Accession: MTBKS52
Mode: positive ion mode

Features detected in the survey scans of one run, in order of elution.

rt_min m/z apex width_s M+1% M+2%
0.06 102.013 4.1e0 3 - -
0.08 114.973 1.3e1 4 - -
0.08 129.056 4.1e0 4 - -
0.09 117.934 1.9e1 5 - -
0.09 195.916 8.1e0 6 - -
0.14 107.956 1.1e1 8 - -
0.14 111.974 7.3e0 3 - -
0.14 118.948 6.4e0 8 - -
0.14 129.965 3.0e0 3 - -
0.15 100.946 4.1e0 4 - -
0.16 149.958 1.5e1 4 - -
0.16 102.095 6.1e0 6 - -
0.17 149.048 1.1e1 6 - -
0.17 146.928 2.2e0 5 - -
0.18 114.975 9.5e0 2 - -
0.19 186.976 1.6e1 5 - -
0.20 101.055 4.1e0 6 - -
0.21 131.928 4.1e0 6 - -
0.22 107.952 9.1e0 2 - -
0.23 111.969 9.1e0 5 - -
0.23 100.930 4.4e0 5 - -
0.24 145.937 2.8e1 4 - -
0.25 140.984 8.7e0 5 - -
0.25 102.102 7.1e0 6 - -
0.25 111.044 6.1e0 5 - -
0.26 139.962 9.1e0 6 - -
0.27 241.886 7.1e0 5 - -
0.29 161.966 2.0e0 4 - -
0.30 128.955 4.1e1 11 - -
0.30 186.963 2.9e1 8 - -
0.32 107.951 9.1e0 3 - -
0.33 113.966 5.6e1 13 - -
0.33 118.942 2.0e1 4 - -
0.33 101.963 3.0e0 5 - -
0.34 130.968 3.9e1 7 - -
0.34 142.968 9.7e0 7 - -
0.35 267.068 2.0e0 6 - -
0.36 145.958 1.4e1 6 - -
0.36 111.030 1.2e1 3 - -
0.36 195.911 8.1e0 2 - -
0.40 111.982 7.1e0 6 - -
0.41 124.963 2.0e0 5 - -
0.44 391.290 3.0e0 5 - -
0.46 147.949 3.0e0 4 - -
0.49 128.953 4.2e1 3 - -
0.49 159.960 5.7e0 11 - -
0.50 107.079 5.1e0 5 - -
0.52 140.963 7.7e0 4 - -
0.53 114.074 1.5e1 10 - -
0.54 113.966 5.1e1 11 - -
0.54 114.972 1.0e1 8 - -
0.56 119.062 3.0e0 6 - -
0.57 151.955 7.6e0 5 - -
0.57 165.085 6.1e0 5 - -
0.58 139.015 8.6e0 4 - -
0.58 100.499 2.0e0 3 - -
0.59 149.958 1.3e1 6 - -
0.61 135.949 1.5e1 3 - -
0.61 142.963 8.1e0 3 - -
0.63 158.968 7.2e1 7 - -
0.63 149.050 1.4e1 5 - -
0.63 126.963 5.5e0 4 - -
0.63 117.938 2.2e1 3 - -
0.70 441.889 1.1e2 3 - -
0.70 256.947 8.9e1 3 - -
0.70 527.883 8.4e1 3 - -
0.70 446.835 7.7e1 4 - -
0.70 100.026 6.5e1 5 - -
0.70 398.828 4.7e1 4 - -
0.70 110.267 2.1e1 3 - -
0.70 147.059 1.6e1 3 - -
0.71 285.901 1.1e2 3 - -
0.71 410.929 9.6e1 4 - -
0.71 475.787 9.4e1 3 - -
0.71 675.817 5.1e1 3 - -
0.71 123.044 4.4e1 4 - -
0.71 145.949 3.8e1 5 - -
0.72 201.980 1.1e2 3 - -
0.72 327.903 6.6e1 4 - -
0.72 524.912 5.6e1 4 - -
0.72 102.019 1.2e1 4 - -
0.73 156.018 2.0e1 4 - -
0.74 117.949 7.6e1 4 - -
0.74 149.960 3.9e1 4 - -
0.78 462.770 9.2e1 2 - -
0.83 167.026 8.6e1 2 - -
0.84 304.158 3.8e1 3 - -
0.85 131.055 6.0e1 4 - -
0.85 298.992 3.8e1 4 - -
0.86 176.895 2.9e1 4 - -
0.88 203.060 6.7e1 3 - -
0.89 159.066 3.6e1 4 - -
0.92 336.078 8.2e1 2 - -
0.92 104.065 2.1e1 5 - -
0.93 136.066 1.1e2 2 - -
0.94 613.157 1.0e2 3 - -
0.94 738.171 9.7e1 5 - -
0.94 1749.440 9.7e1 3 - -
0.94 441.106 8.6e1 3 - -
0.95 643.176 7.9e1 5 - -
